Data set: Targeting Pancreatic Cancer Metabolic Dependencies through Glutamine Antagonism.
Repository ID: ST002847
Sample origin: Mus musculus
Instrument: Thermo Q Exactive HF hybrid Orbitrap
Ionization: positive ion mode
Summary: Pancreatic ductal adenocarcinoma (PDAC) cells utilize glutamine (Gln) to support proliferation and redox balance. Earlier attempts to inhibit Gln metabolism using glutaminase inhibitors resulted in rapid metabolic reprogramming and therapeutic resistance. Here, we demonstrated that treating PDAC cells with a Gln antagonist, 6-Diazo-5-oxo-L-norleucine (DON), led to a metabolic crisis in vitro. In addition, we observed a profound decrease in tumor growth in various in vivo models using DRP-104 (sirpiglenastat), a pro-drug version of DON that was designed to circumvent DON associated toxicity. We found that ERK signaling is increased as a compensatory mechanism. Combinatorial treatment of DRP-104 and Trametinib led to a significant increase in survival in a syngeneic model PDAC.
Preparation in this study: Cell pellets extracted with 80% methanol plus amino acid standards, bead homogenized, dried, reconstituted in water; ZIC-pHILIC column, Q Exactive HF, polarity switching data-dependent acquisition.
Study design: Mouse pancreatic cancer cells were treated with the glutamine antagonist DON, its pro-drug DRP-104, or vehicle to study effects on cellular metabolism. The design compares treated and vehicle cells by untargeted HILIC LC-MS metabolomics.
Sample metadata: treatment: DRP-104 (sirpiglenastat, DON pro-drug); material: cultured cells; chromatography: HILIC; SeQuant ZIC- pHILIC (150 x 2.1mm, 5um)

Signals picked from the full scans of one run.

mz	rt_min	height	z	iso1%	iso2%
78.037	8.47	8.3e4	-	-	-
78.026	8.47	7.1e4	-	-	-
147.983	8.47	7.0e4	-	-	-
224.112	8.47	5.1e4	-	-	-
280.263	8.47	3.8e4	-	-	-
477.161	8.49	2.0e5	1	17	-
144.034	8.49	1.3e5	-	-	-
144.096	8.49	1.2e5	-	-	-
121.893	8.49	9.8e4	-	-	-
78.037	8.49	9.8e4	-	-	-
98.043	8.49	9.8e4	-	-	-
100.040	8.49	4.8e4	-	-	-
144.004	8.49	4.4e4	-	-	-
143.691	8.49	3.8e4	-	-	-
68.050	8.51	1.3e5	-	-	-
383.158	8.51	1.0e5	-	-	-
111.056	8.51	1.0e5	-	-	-
156.077	8.51	7.3e4	-	-	-
212.034	8.51	5.4e4	-	-	-
171.138	8.51	5.2e4	-	-	-
216.035	8.51	4.4e4	-	-	-
74.024	8.54	1.2e5	-	-	-
145.062	8.54	8.4e4	-	-	-
121.918	8.54	7.6e4	-	-	-
82.066	8.54	4.1e4	-	-	-
241.092	8.54	3.8e4	-	-	-
194.053	8.56	1.4e5	-	-	-
212.040	8.56	1.2e5	-	-	-
121.937	8.56	1.1e5	-	-	-
88.076	8.56	1.0e5	-	-	-
185.092	8.56	9.3e4	-	-	-
205.118	8.56	8.1e4	-	-	-
427.122	8.56	7.5e4	-	-	-
78.026	8.56	6.9e4	-	-	-
72.045	8.56	6.2e4	-	-	-
144.476	8.56	4.3e4	-	-	-
224.113	8.56	4.2e4	-	-	-
143.657	8.56	4.1e4	-	-	-
957.389	8.56	3.7e4	-	-	-
121.916	8.58	1.2e5	-	-	-
